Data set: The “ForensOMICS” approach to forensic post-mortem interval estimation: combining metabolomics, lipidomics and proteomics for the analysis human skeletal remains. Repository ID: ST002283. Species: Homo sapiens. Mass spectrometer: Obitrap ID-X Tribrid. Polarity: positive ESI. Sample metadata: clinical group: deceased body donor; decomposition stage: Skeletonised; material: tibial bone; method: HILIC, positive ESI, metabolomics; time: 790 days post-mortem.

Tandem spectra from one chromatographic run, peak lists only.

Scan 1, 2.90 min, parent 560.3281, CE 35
102.6859/8;127.4603/9
173.4621/100;262.3752/8
270.5590/8;293.9860/9
554.2437/9

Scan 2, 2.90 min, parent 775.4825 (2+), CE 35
133.0853/100;133.2797/9
145.6601/8;148.4764/8
154.8313/8;160.3548/8
173.4585/36;177.1112/59
179.5848/10;204.4633/11
221.1372/31;272.7818/11
278.7334/12;302.4462/11
340.9635/11;364.5117/13
374.4810/13;419.4472/13
466.9911/11;620.3697/11
767.4684/17;965.4034/12

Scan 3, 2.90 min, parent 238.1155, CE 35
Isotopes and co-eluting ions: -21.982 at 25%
71.9102/22;134.9741/18
136.8558/18;139.0868/21
214.2070/19;238.1154/100

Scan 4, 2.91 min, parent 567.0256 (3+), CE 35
147.3447/11;147.3543/15
147.3631/26;147.3716/18
147.3799/12;149.3237/11
149.8805/11;173.4563/14
173.4638/24;177.1113/100
178.1144/16;179.0297/12
181.1411/11;188.9965/13
199.1243/17;199.6263/16
221.1375/61;221.6396/18
222.1400/18;230.1519/20
243.6524/13;245.9225/13
292.2322/13;353.2165/15
397.2434/15;408.7653/12
529.1425/12;656.3239/13
682.8698/15;724.4371/13
745.9688/15;872.5327/16
1019.0187/12;1124.2427/15
1596.7322/15;1684.9958/16

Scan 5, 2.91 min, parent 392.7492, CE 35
89.0593/100;135.9191/58
138.8514/59;254.8604/63
313.0443/61;335.0401/69
353.7808/58

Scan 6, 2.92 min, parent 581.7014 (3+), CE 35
155.0981/10;173.4569/72
173.4664/45;177.1114/100
199.1242/30;208.8144/8
221.1373/66;221.6394/10
222.9269/8;229.6506/14
230.1530/9;243.1503/19
251.6630/13;265.1634/20
273.6766/8;282.2795/11
283.1743/8;309.1911/11
311.7828/8;353.2159/24
397.2416/14;437.7395/8
537.5319/11;635.3892/10
679.4110/9;723.4325/9
753.9722/11;767.4653/12
916.5636/13;961.5972/8
1037.8441/9;1238.2543/8
1240.7260/9;1325.5211/10
1585.0422/9;1701.3378/11

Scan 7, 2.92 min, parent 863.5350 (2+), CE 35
157.0855/7;173.4617/100
175.0963/11;177.1113/74
178.1139/9;187.0220/6
188.4282/6;199.1245/11
200.1736/7;221.1374/28
242.3718/6;243.1506/13
251.6645/12;256.9554/7
265.1630/16;283.1750/14
309.1898/11;315.8483/7
353.2163/16;583.7237/8
655.1343/8;729.7223/8
855.0214/9;855.5231/22
863.5310/16;868.2617/8
1048.6497/9;1100.4111/7
1181.7125/10;1268.7812/11
1313.8015/11;1400.8488/10
1401.8499/13;1445.8888/8
1488.8888/10;1547.1263/7

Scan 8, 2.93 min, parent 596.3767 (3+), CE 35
146.0932/9;155.0984/16
173.4589/55;173.4682/8
175.0959/10;177.1113/100
199.1243/32;207.6372/15
219.1217/7;221.1374/80
221.6390/14;222.1403/9
229.6498/8;243.1506/21
243.6524/8;251.6642/7
252.1643/7;265.1643/12
283.1739/13;309.1902/12
353.2167/16;397.2408/9
571.3365/7;579.4807/16
727.5357/7;767.4634/15
784.4839/8;811.4915/14
829.5142/11;872.5378/9
911.0037/7;960.5862/8
1005.6179/8;1048.6410/9
1181.7256/7;1340.0742/9

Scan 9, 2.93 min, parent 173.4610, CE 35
60.4782/5;63.8653/5
71.0601/6;80.2109/6
80.3348/5;91.5174/5
95.4545/5;109.3789/5
114.0910/6;161.4911/5
167.8300/6;173.4616/100

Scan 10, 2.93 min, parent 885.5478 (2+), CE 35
146.9579/22;147.3286/26
147.3375/26;147.3455/31
147.3547/50;147.3634/46
147.3727/28;147.3804/32
159.6599/28;173.1792/23
173.4631/65;177.1113/100
186.0619/22;199.1243/35
215.7944/24;221.1380/26
226.9586/25;320.1376/26
407.8452/27;506.7165/30
528.9968/32;685.6627/30
1445.8872/37;1714.0065/34

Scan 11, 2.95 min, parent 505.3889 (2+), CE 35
102.0518/8;112.1287/8
113.8112/8;130.8243/10
133.0854/71;165.3592/10
173.4605/100;177.1117/32
177.4960/11;182.1061/9
199.1238/14;208.4507/11
215.6524/12;221.1378/18
362.2216/32;409.2511/12
489.2871/17;520.1530/15
591.3549/16;608.3812/14
664.3881/13;957.8452/15

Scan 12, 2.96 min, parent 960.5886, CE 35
103.1219/33;104.0739/29
117.8981/39;120.8408/46
140.0294/42;190.8785/56
195.0798/45;226.1182/51
292.9223/56;337.2724/94
339.2885/100;352.1898/52
554.4943/51;598.5920/62
601.5164/88;747.1699/57
775.9648/60

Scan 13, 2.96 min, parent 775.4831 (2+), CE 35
133.0853/100;134.0885/9
145.4264/8;155.0992/9
173.4627/58;177.1114/60
185.2039/9;221.1371/27
229.3762/8;289.2515/10
307.7334/9;314.0627/9
390.7680/9;546.7563/11
775.4829/22;855.8572/9
1020.9257/11;1136.6891/11
1225.7679/18

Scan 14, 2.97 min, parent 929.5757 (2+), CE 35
171.2264/6;172.9007/8
173.4542/20;173.4637/100
175.0954/8;176.6627/7
177.1114/27;203.4005/7
221.1380/14;255.5109/8
273.5169/7;277.1039/6
290.9546/7;321.8270/8
402.6299/8;491.0755/8
866.4949/8;886.6209/7
929.5807/22;960.5963/13
1046.3453/8;1328.1925/8
1568.0447/9;1755.0947/11

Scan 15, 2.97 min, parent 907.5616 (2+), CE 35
150.1727/5;173.4618/100
177.1114/28;178.7946/5
182.9070/6;199.1250/9
208.4658/5;208.5929/5
221.1377/8;251.2178/6
252.1164/5;257.2964/5
332.2344/6;404.1077/6
441.9243/6;452.8770/6
474.4860/5;487.2496/6
529.5998/6;757.2776/7
899.5497/12;900.0466/8
1234.7340/7;1381.5911/7

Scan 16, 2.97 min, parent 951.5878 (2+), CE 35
173.4623/100;177.1116/52
183.9164/22;184.0004/20
186.0460/19;272.3030/24
416.8380/22;495.1685/22
508.9490/28;527.2122/23
951.5811/35;1211.5293/28

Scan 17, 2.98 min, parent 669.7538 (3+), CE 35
163.3044/20;171.3855/21
173.4601/53;175.0953/25
177.1113/100;199.1245/27
221.1376/99;228.3579/20
378.6218/22;486.0214/21
549.0872/22;591.7220/24
641.2036/27;1027.9796/26
1085.2550/28;1649.9932/28

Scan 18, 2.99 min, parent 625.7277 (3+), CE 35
173.4630/100;177.1113/23
227.8992/9;243.1498/12
256.0468/10;284.0288/10
321.2949/13;338.1311/9
376.3806/11;500.8303/10
607.4109/12;615.8188/11

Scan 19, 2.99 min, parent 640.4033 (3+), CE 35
162.2986/18;162.8710/20
167.4877/22;173.4618/100
177.1113/66;177.1196/20
178.1149/20;199.1246/30
221.1380/69;230.4163/24
243.1507/28;265.1631/40
351.4358/23;376.4403/26
380.8262/22;623.5131/31
646.0944/24;700.9022/23

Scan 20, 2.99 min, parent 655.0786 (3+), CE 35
159.4207/17;173.4610/46
177.1116/100;191.6742/20
208.3627/22;221.1375/54
225.2022/19;305.1656/23
367.2955/24;402.7758/23
413.7127/22;422.1847/19
442.6744/18;463.4524/19
474.5176/23;476.7149/23
578.0407/22;704.7903/20
735.0479/23;1779.1741/29

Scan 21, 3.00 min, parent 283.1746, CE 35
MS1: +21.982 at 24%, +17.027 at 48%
57.9783/48;67.9975/38
70.0647/100;81.9639/42
87.0327/42;88.0227/47
105.8646/43;142.0884/46
144.8697/47;233.8570/48
245.2267/42

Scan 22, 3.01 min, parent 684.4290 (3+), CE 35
164.3065/9;173.4540/18
173.4636/100;176.5104/8
177.1039/11;177.1115/50
179.4377/8;183.2164/9
183.2610/10;208.0963/10
218.8632/10;221.1374/24
229.6505/14;243.1511/17
244.4944/10;245.3569/9
265.1639/13;283.1748/18
287.5573/11;359.0262/10
360.6417/8;365.3583/12
368.9063/10;385.6842/9
388.9304/14;411.2810/9
413.1859/10;429.0882/15
658.9597/10;667.5333/54
864.9698/10;1916.4500/19

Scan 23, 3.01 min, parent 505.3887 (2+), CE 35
108.3263/6;117.0907/7
120.7364/7;130.5751/7
133.0854/79;170.8239/10
173.4556/19;173.4637/36
177.1116/38;221.1372/15
250.6658/9;264.1311/100
265.0786/11;265.1339/18
362.2205/21;370.7330/13
374.5108/10;394.5828/11
489.2901/36;499.4796/11
503.3058/10;785.2026/11

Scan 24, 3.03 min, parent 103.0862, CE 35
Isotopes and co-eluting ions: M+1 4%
86.0596/100

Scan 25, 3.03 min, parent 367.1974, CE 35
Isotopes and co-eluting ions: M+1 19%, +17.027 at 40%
66.0539/26;70.0648/38
81.8917/28;81.9874/30
86.0961/88;104.8983/30
116.0701/68;139.1224/57
160.8078/37;167.1171/100
173.0913/97

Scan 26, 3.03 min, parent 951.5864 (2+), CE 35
173.4581/100;173.4654/53
177.1116/57;179.9678/51
200.4048/47;207.1789/60
228.3303/45;291.0977/52
349.7442/56;362.0722/51
408.7455/55;534.1434/59
536.7252/62;584.6298/61
676.5208/52;1254.6368/62
1804.8019/61

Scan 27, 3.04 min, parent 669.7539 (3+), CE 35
158.2670/16;173.4544/34
173.4626/100;177.1114/58
178.4214/16;199.1246/35
221.1374/73;228.9522/20
237.3137/19;271.1162/18
294.7148/18;371.1156/19
375.4974/20;515.0650/22
794.0660/20;885.5527/28
903.6834/19;1009.8243/22
1048.6545/22;1258.7671/21

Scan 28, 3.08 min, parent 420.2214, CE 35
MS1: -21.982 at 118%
89.0595/4;149.0231/4
197.8414/3;202.8067/3
304.0040/3;322.2147/3
334.0136/3;375.1998/7
402.2110/5;420.2210/100

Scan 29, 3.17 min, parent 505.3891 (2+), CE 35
102.0670/9;102.6088/10
111.1166/11;114.3827/10
114.4734/11;115.8357/11
116.8700/11;132.9687/11
133.0853/100;133.3703/12
147.0610/13;147.3369/15
147.3451/15;147.3554/24
147.3648/23;147.3742/23
147.3828/12;153.3210/12
173.4577/17;173.4646/25
177.1112/51;194.1164/14
199.1249/24;209.2998/12
221.1381/23;221.6384/24
225.1897/14;232.2758/13
237.5360/15;352.7789/16
362.2218/23;396.6532/20
529.4371/18;615.4146/15
656.2010/16;657.2396/15

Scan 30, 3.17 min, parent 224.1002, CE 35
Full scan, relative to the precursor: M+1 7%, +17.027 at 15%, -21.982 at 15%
68.0013/17;70.0647/29
71.9068/13;83.8687/14
107.0725/16;165.0538/21
183.8369/14;224.0998/100

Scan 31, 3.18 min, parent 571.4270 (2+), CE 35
112.8150/7;114.8848/7
117.0902/8;133.0854/70
134.0888/13;154.0771/10
155.9315/9;172.6909/9
173.4613/100;177.1115/48
202.2139/12;221.1372/18
244.0888/11;249.5577/12
272.4237/10;305.1959/11
714.4833/11;850.6343/13

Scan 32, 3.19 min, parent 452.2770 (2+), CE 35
95.6667/9;102.6444/9
103.0382/26;103.7584/10
103.7618/10;131.2207/13
133.0852/43;136.2431/12
137.8222/12;145.1216/17
152.3750/14;153.2539/12
155.0696/28;163.1322/20
166.1948/20;166.8207/13
173.4569/68;173.4661/35
177.1108/20;180.1689/14
186.0763/15;202.9649/14
222.9167/20;224.9398/17
229.8901/17;239.1479/100
239.5179/16;243.6878/17
278.9809/17;317.1945/21
375.1606/24;440.2876/17
864.6280/19

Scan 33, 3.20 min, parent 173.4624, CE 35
51.2068/42;56.5678/39
59.3653/38;68.1740/39
72.0616/36;97.6639/43
114.2180/45;119.0882/43
132.4986/43;147.3503/78
147.3604/73;147.3696/49
147.3796/44;147.3875/38
147.3970/40;173.4607/100

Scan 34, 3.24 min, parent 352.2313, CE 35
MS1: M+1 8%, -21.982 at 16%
92.9010/5;121.0146/5
247.0945/6;249.1925/19
289.7781/5;292.1985/50
314.0815/5;334.9788/5
352.2313/100

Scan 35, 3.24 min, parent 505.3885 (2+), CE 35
100.2568/7;100.4997/7
102.7842/7;107.9796/9
116.5362/9;133.0852/100
134.0886/12;136.3014/11
140.5337/11;140.6574/11
149.7110/13;155.0987/17
173.4575/38;173.4661/29
176.2161/12;177.1114/54
206.2251/12;221.1375/36
232.8352/13;235.5745/14
243.9499/14;257.0975/13
259.3516/13;352.4456/15
362.2218/70;389.7252/14
499.6245/16;547.3307/14
561.2910/17;563.7697/15
816.6356/15

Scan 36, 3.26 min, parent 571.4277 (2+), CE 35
108.8072/9;109.8080/10
114.2561/10;115.2522/9
116.0987/8;117.1771/10
127.7481/11;133.0609/10
133.0851/100;138.8796/11
144.0253/11;146.0547/12
147.3320/19;147.3416/24
147.3519/17;147.3619/24
147.3703/15;147.3804/15
169.0793/12;172.3939/12
173.4591/22;177.1113/27
221.1375/32;277.2646/18
283.1736/15;290.1410/14
301.8781/15;315.5096/17
385.8214/15;428.7624/29
841.9133/15;914.4080/17
949.7189/17

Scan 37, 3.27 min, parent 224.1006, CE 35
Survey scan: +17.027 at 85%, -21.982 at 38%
53.9822/57;96.9144/49
109.9743/51;133.8795/54
224.1006/100

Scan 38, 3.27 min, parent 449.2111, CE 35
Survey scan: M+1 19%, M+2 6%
236.0997/100

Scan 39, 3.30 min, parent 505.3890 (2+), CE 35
99.6146/8;99.6699/7
102.0665/8;105.1595/9
132.4940/13;133.0853/100
138.1956/10;144.5465/10
173.4564/36;173.4656/40
177.1117/30;186.1716/12
198.0694/12;200.8168/13
207.8471/15;236.0974/15
274.1399/21;354.5245/17
362.2222/57;362.9877/16
497.3761/15;512.0605/14
591.3534/18;971.0958/16
971.9796/16

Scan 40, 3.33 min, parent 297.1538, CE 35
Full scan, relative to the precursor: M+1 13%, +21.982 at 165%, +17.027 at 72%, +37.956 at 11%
70.0647/33;73.9655/37
87.0437/66;89.0592/79
103.0384/100;103.0858/34
121.1013/35;163.9122/35
174.0253/36;229.2437/37
